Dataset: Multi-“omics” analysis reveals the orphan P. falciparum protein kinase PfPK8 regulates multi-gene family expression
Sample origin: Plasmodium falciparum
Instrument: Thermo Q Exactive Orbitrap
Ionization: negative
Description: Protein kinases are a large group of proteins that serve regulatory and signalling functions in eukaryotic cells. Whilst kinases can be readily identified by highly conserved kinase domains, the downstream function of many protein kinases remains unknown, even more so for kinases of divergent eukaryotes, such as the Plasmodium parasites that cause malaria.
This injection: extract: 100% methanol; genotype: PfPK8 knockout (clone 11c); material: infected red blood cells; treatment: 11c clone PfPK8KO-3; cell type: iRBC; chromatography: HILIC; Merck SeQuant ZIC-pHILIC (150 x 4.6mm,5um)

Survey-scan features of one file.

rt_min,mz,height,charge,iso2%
16.62,96.976,6.6e4,-,-
16.62,375.152,6.5e4,-,-
16.62,147.030,6.2e4,-,-
16.62,96.964,6.0e4,-,-
16.63,180.952,8.6e4,-,-
16.63,289.116,5.9e4,-,-
16.65,289.068,7.7e4,-,-
16.67,338.990,1.7e5,-,-
16.67,136.962,9.7e4,-,-
16.67,304.079,8.9e4,-,-
16.68,149.009,3.5e5,-,-
16.68,112.979,1.4e5,-,-
16.68,136.950,1.1e5,-,-
16.68,300.097,8.9e4,-,-
16.68,96.977,5.8e4,-,-
16.70,402.011,1.4e5,-,-
16.70,112.978,1.2e5,-,-
16.70,88.988,1.1e5,-,-
16.70,262.994,5.9e4,-,-
16.70,515.330,5.1e4,-,-
16.70,360.972,5.0e4,-,-
16.72,274.141,3.6e5,-,-
16.72,487.306,6.4e4,-,-
16.73,318.094,1.1e5,1,-
16.73,375.116,5.8e4,-,-
16.77,275.018,2.6e5,-,-
16.77,158.944,7.8e4,-,-
16.77,288.084,7.6e4,-,-
16.79,436.039,7.9e4,-,-
16.79,96.957,5.3e4,-,-
16.79,458.024,4.8e4,-,-
16.80,523.055,1.3e5,1,13
16.80,88.988,1.1e5,-,-
16.80,744.084,1.0e5,1,-
16.80,370.054,5.9e4,-,-
16.80,447.063,5.2e4,-,-
16.82,112.975,1.0e5,-,-
16.82,360.049,7.7e4,-,-
16.84,598.211,6.2e4,-,-
16.87,96.976,5.4e4,-,-
16.89,275.089,3.9e5,1,-
16.89,243.062,2.5e5,-,-
16.91,359.040,2.4e5,-,-
16.91,283.055,8.2e4,-,-
16.91,236.024,8.0e4,-,-
16.91,381.031,5.3e4,-,-
16.92,299.016,1.0e5,-,-
16.92,219.036,5.1e4,-,-
16.94,89.024,1.6e5,-,-
16.94,277.035,1.2e5,-,-
16.94,263.039,4.9e4,-,-
16.96,229.083,8.7e4,-,-
16.96,201.038,8.3e4,-,-
16.96,526.172,7.7e4,1,-
16.96,161.046,6.9e4,-,-
16.97,483.202,1.1e5,1,-
16.97,281.005,7.5e4,-,-
16.97,98.967,5.9e4,-,-
16.97,378.973,5.3e4,-,-
16.97,294.179,5.2e4,-,-
16.99,469.186,7.7e4,-,-
17.01,269.039,1.3e5,1,-
17.01,507.087,5.7e4,-,-
17.02,777.468,6.8e4,-,-
17.04,96.953,7.5e4,-,-
17.04,404.043,6.3e4,-,-
17.04,464.984,5.4e4,1,-
17.06,367.006,8.7e4,-,-
17.06,393.109,8.4e4,1,-
17.06,361.100,5.9e4,-,-
17.07,217.119,3.4e5,-,-
17.09,304.079,6.9e4,-,-
17.11,776.469,2.2e5,-,-
17.11,747.071,6.9e4,-,-
17.13,305.069,3.9e5,2,-
17.13,633.126,3.4e5,1,-
17.13,731.097,3.1e5,1,20
17.13,112.977,1.6e5,-,-
17.13,112.989,1.3e5,-,-
17.14,829.070,1.3e5,1,24
17.14,807.088,9.5e4,1,-
17.14,649.099,8.9e4,1,-
17.14,851.052,4.7e4,-,-
17.16,88.988,1.3e5,-,-
17.17,264.942,2.8e5,-,-
17.17,611.250,4.6e4,-,-
17.17,588.075,4.5e4,-,-
17.19,166.975,4.1e5,-,-
17.19,753.077,9.3e4,1,24
17.19,96.953,6.7e4,-,-
17.19,635.124,5.8e4,-,-
17.19,611.039,5.4e4,-,-
17.21,655.107,5.6e4,-,-
17.24,88.988,2.1e5,-,-
17.24,112.994,1.7e5,-,-
17.24,554.123,6.2e4,-,-
17.28,314.895,8.2e4,-,-
17.28,186.965,5.7e4,-,-
17.28,541.324,4.9e4,1,-
17.31,112.993,1.7e5,-,-
17.34,232.893,5.7e4,-,-
17.36,129.019,1.2e5,-,-
17.36,238.901,7.3e4,-,-
17.36,122.968,5.0e4,-,-
17.38,216.919,3.4e5,-,-
17.38,88.988,2.7e5,-,-
17.38,482.961,8.2e4,-,-
17.38,158.082,5.0e4,-,-
17.41,112.994,1.6e5,-,-
17.45,254.865,4.9e4,-,-
17.47,136.940,1.6e5,1,-
17.47,112.999,5.4e4,-,-
17.48,352.832,1.0e5,-,-
17.48,180.943,6.5e4,-,-
17.50,314.877,3.5e5,-,-
17.50,232.883,3.3e5,-,-
17.50,336.858,2.3e5,-,-
17.50,138.971,2.0e5,-,-
17.50,196.932,1.7e5,-,-
17.50,218.905,1.7e5,-,-
17.50,112.976,1.5e5,-,-
17.50,195.926,1.3e5,-,-
17.50,134.916,1.3e5,-,-
17.50,388.935,1.3e5,-,-
17.50,152.918,9.0e4,-,-
17.50,330.851,8.9e4,-,-
17.50,174.937,8.2e4,-,-
17.50,308.047,8.1e4,-,-
17.50,456.809,7.9e4,-,-
17.50,450.798,6.2e4,-,-
17.50,472.782,5.6e4,-,-
17.50,174.909,5.4e4,-,-
17.50,292.894,5.3e4,-,-
17.50,316.873,4.8e4,-,-
17.50,406.016,4.5e4,-,-
17.50,428.818,4.5e4,-,-
17.52,290.968,2.3e5,1,-
17.52,412.842,9.6e4,-,-
17.52,176.917,8.1e4,-,-
17.52,314.863,7.5e4,1,-
17.52,97.959,6.1e4,-,-
17.52,895.417,4.7e4,-,-
17.53,238.890,1.1e5,-,-
17.53,434.827,9.2e4,-,-
17.53,234.880,5.0e4,-,-
17.55,154.966,8.8e4,-,-
17.55,98.964,5.9e4,-,-
17.57,89.024,1.8e5,-,-
17.60,112.972,4.9e4,-,-
17.63,288.987,2.8e5,1,6
17.63,158.935,1.2e5,-,-
17.65,91.022,7.0e4,-,-
17.65,164.072,5.5e4,-,-
17.65,443.183,4.5e4,-,-
17.67,345.214,2.1e5,1,-
17.67,212.989,7.3e4,-,-
17.67,87.008,6.6e4,-,-
17.69,111.009,1.9e5,-,-
17.69,112.996,1.1e5,-,-
17.69,310.968,1.0e5,-,-
17.69,314.896,5.6e4,-,-
17.70,213.001,1.0e5,-,-
17.70,474.012,9.3e4,-,-
17.70,452.029,8.0e4,1,13
17.70,228.124,4.7e4,-,-
17.72,231.000,6.7e4,1,-
17.73,191.038,1.7e5,-,-
17.73,190.997,7.3e4,-,-
17.75,376.044,9.6e4,-,-
17.77,191.034,9.8e4,-,-
17.77,98.967,6.4e4,-,-
17.80,112.977,1.6e5,-,-
17.82,604.070,4.3e5,1,5
17.82,702.040,6.9e4,1,-
17.82,317.147,5.7e4,-,-
17.83,626.051,5.6e4,1,-
17.87,203.104,1.8e5,1,-
17.87,112.996,1.0e5,-,-
17.87,560.038,6.7e4,-,-
17.87,474.195,5.0e4,-,-
17.90,112.975,6.4e4,-,-
17.90,484.049,5.1e4,-,-
17.92,462.067,2.9e5,1,-
17.92,304.079,1.4e5,1,-
17.92,230.530,8.0e4,2,-
17.92,98.967,6.4e4,-,-
17.92,402.047,5.5e4,-,-
17.97,112.979,9.3e4,-,-
18.07,111.020,2.9e5,-,-
18.07,88.988,1.0e5,-,-
18.07,260.125,6.9e4,-,-
18.09,520.056,5.9e4,1,-
18.09,444.070,5.8e4,-,-
18.09,277.142,5.5e4,-,-
18.11,112.995,9.2e4,-,-
18.16,112.997,8.4e4,-,-
18.16,464.098,8.2e4,1,-
18.19,302.147,1.7e5,1,-
18.21,89.024,1.8e5,-,-
18.23,274.141,1.5e5,1,-
18.23,216.928,1.1e5,-,-
18.24,132.868,5.5e4,-,-
18.28,112.999,4.8e4,-,-
18.31,98.967,6.5e4,-,-
18.33,390.115,1.0e5,1,-
18.35,112.994,1.5e5,-,-
18.36,320.978,2.2e5,1,-
18.36,418.951,4.6e4,-,-
18.40,504.159,7.5e4,1,-
18.42,376.100,6.0e4,-,-
18.48,112.978,1.6e5,-,-
18.48,88.988,7.6e4,-,-
18.50,98.967,5.0e4,-,-
18.54,579.027,5.9e4,-,-
18.54,447.137,5.4e4,1,-
18.55,112.975,1.1e5,-,-
18.57,90.971,9.4e4,-,-
18.57,88.988,8.0e4,-,-
18.64,797.450,4.8e4,-,-
18.67,112.994,1.8e5,-,-
18.69,166.054,3.0e5,-,-
18.69,98.967,4.9e4,-,-
18.71,90.971,1.1e5,-,-
18.71,174.918,5.0e4,-,-
18.72,112.978,1.4e5,-,-
18.81,112.999,5.3e4,-,-
18.84,112.972,4.7e4,-,-
18.86,98.967,4.9e4,-,-
18.89,640.379,6.2e4,-,-
18.91,112.978,1.5e5,-,-
18.94,89.024,1.6e5,-,-
18.96,98.967,5.1e4,-,-
18.98,180.952,6.9e4,-,-
19.03,112.995,1.6e5,-,-
19.20,112.999,4.8e4,-,-
19.22,112.992,1.3e5,-,-
19.24,158.944,1.1e5,-,-
19.24,224.916,5.1e4,-,-
19.30,90.971,1.1e5,-,-
19.34,112.977,1.6e5,-,-
19.37,112.994,1.1e5,-,-
19.37,98.967,4.8e4,-,-
19.39,473.312,5.5e4,-,-
19.47,112.977,1.7e5,-,-
19.49,320.062,1.0e5,-,-
19.52,226.165,9.2e4,-,-
19.52,112.973,5.5e4,-,-
19.54,740.499,2.4e5,-,-
19.54,214.145,4.6e4,-,-
19.56,160.949,8.8e4,-,-
19.61,112.978,1.5e5,-,-
19.62,100.986,3.3e5,-,-
19.62,111.020,2.9e5,-,-
19.64,89.024,1.6e5,-,-
19.66,181.072,3.0e5,-,-
19.66,489.304,1.0e5,-,-
19.66,679.503,5.6e4,1,-
19.67,241.156,1.6e5,-,-
19.67,143.083,1.5e5,-,-
19.67,399.250,1.2e5,-,-
19.67,741.501,7.9e4,-,-
19.67,229.156,5.0e4,-,-
19.69,213.161,1.2e5,-,-
19.69,169.098,6.7e4,-,-
19.71,386.238,1.0e5,-,-
19.71,370.234,8.8e4,-,-
19.74,678.500,2.3e5,-,-
19.74,89.024,1.6e5,-,-
19.74,453.335,6.1e4,-,-
19.77,369.251,8.4e4,-,-
19.79,112.977,1.8e5,-,-
19.79,90.971,1.3e5,-,-
19.81,98.967,5.6e4,-,-
19.81,193.072,5.6e4,-,-
19.81,138.942,5.1e4,-,-
19.82,164.035,2.0e5,-,-
19.84,112.974,1.0e5,-,-
19.84,488.309,7.7e4,-,-
19.86,112.993,1.6e5,-,-
19.87,204.913,7.7e4,-,-
19.89,90.971,1.3e5,-,-
19.89,144.067,1.0e5,-,-
19.90,112.995,1.7e5,-,-
19.92,281.108,2.9e5,-,-
19.92,122.968,1.3e5,-,-
19.95,89.024,1.6e5,-,-
19.95,116.960,1.4e5,-,-
20.07,263.097,1.7e5,-,-
20.07,303.091,5.3e4,-,-
20.09,487.306,2.7e5,-,-
20.09,515.329,1.4e5,-,-
20.11,713.474,7.9e4,-,-
20.16,112.994,1.6e5,-,-
20.16,112.979,1.2e5,-,-
20.17,184.968,8.0e4,-,-
20.24,224.907,4.6e4,-,-
20.28,188.939,7.9e4,-,-
20.29,140.978,7.5e4,-,-
20.34,112.977,1.7e5,-,-
20.34,90.971,1.2e5,-,-
20.34,112.996,1.2e5,-,-
20.43,98.967,4.8e4,-,-
20.43,88.988,4.6e4,-,-
20.58,112.994,1.8e5,-,-
20.61,196.976,6.8e4,-,-
20.61,98.967,5.0e4,-,-
20.70,112.994,1.7e5,-,-
20.71,112.979,1.1e5,-,-
20.73,98.967,4.6e4,-,-
20.78,112.975,9.4e4,-,-
20.83,112.998,5.4e4,-,-
20.86,98.967,4.8e4,-,-
20.90,112.975,1.0e5,-,-
20.91,112.995,1.1e5,-,-
20.97,98.967,5.8e4,-,-
21.02,112.977,1.7e5,-,-
21.05,90.971,1.5e5,-,-
21.05,112.937,4.6e4,-,-
21.07,152.927,6.8e4,-,-
21.07,417.236,4.8e4,-,-
21.14,112.994,1.6e5,-,-
21.14,405.126,4.5e4,-,-
21.17,239.102,5.4e4,-,-
21.22,201.136,1.0e5,1,-
21.26,238.891,2.5e5,-,-
21.28,112.979,8.5e4,-,-
21.36,98.967,4.8e4,-,-
21.38,112.977,1.5e5,-,-
21.47,187.145,8.7e4,-,-
21.47,112.998,5.5e4,-,-
21.48,249.146,2.4e5,1,-
21.48,128.072,9.6e4,-,-
21.57,112.994,1.6e5,-,-
21.62,116.929,6.9e4,-,-
21.62,112.972,4.5e4,-,-
21.75,98.967,4.7e4,-,-
21.76,112.977,9.7e4,-,-
21.76,158.976,4.7e4,-,-
21.78,89.024,1.8e5,-,-
21.78,156.944,1.4e5,-,-
21.81,112.994,1.9e5,-,-
21.89,90.971,1.7e5,-,-
21.94,112.979,7.7e4,-,-
21.96,112.996,6.5e4,-,-
21.99,189.073,1.0e5,1,17
22.01,112.994,1.6e5,-,-
22.03,131.083,1.5e5,1,-
22.13,112.975,1.0e5,-,-
22.15,148.962,7.7e4,-,-
22.21,89.024,2.0e5,-,-
22.21,112.977,1.1e5,-,-
22.21,192.919,4.8e4,-,-
22.26,112.994,1.8e5,-,-
22.26,140.966,1.7e5,-,-
22.36,222.915,6.9e4,-,-
22.38,90.971,1.8e5,-,-
22.38,112.975,1.2e5,-,-
22.38,176.942,9.0e4,1,-
22.38,180.958,8.7e4,-,-
22.40,136.949,1.1e5,-,-
22.42,132.984,7.5e4,-,-
22.44,96.960,2.8e5,-,-
22.51,112.975,1.0e5,-,-
22.59,112.976,1.5e5,-,-
22.61,514.326,2.9e5,-,-
22.61,740.497,1.7e5,1,10
22.61,489.303,6.0e4,-,-
22.61,285.037,5.8e4,-,-
22.63,112.993,1.6e5,-,-
22.63,487.306,1.6e5,-,-
22.63,145.110,6.1e4,-,-
22.65,332.186,8.6e4,-,-
22.66,347.161,1.2e5,-,-
22.66,265.046,9.6e4,-,-
22.66,370.234,9.0e4,1,-
22.66,103.015,7.1e4,-,-
22.66,327.177,6.4e4,1,-
22.66,413.133,5.6e4,-,-
22.66,333.181,5.2e4,-,-
22.66,387.152,5.0e4,1,-
22.68,185.091,3.5e5,1,-
22.68,96.960,3.1e5,-,-
22.68,313.186,2.3e5,1,-
22.68,229.081,1.6e5,-,-
22.68,371.177,1.1e5,1,-
22.68,353.178,5.5e4,1,-
22.68,372.222,5.2e4,-,-
22.68,427.125,5.1e4,-,-
22.70,331.184,3.7e5,-,-
22.70,265.057,2.4e5,1,-
22.70,219.066,2.2e5,-,-
22.70,411.148,1.0e5,1,-
22.70,713.474,9.2e4,-,-
22.70,459.279,8.8e4,1,17
22.70,369.251,6.8e4,-,-
22.70,269.073,5.9e4,-,-
22.70,181.060,5.4e4,-,-
22.70,245.055,5.4e4,-,-
22.70,433.143,5.4e4,-,-
22.70,488.309,5.2e4,-,-
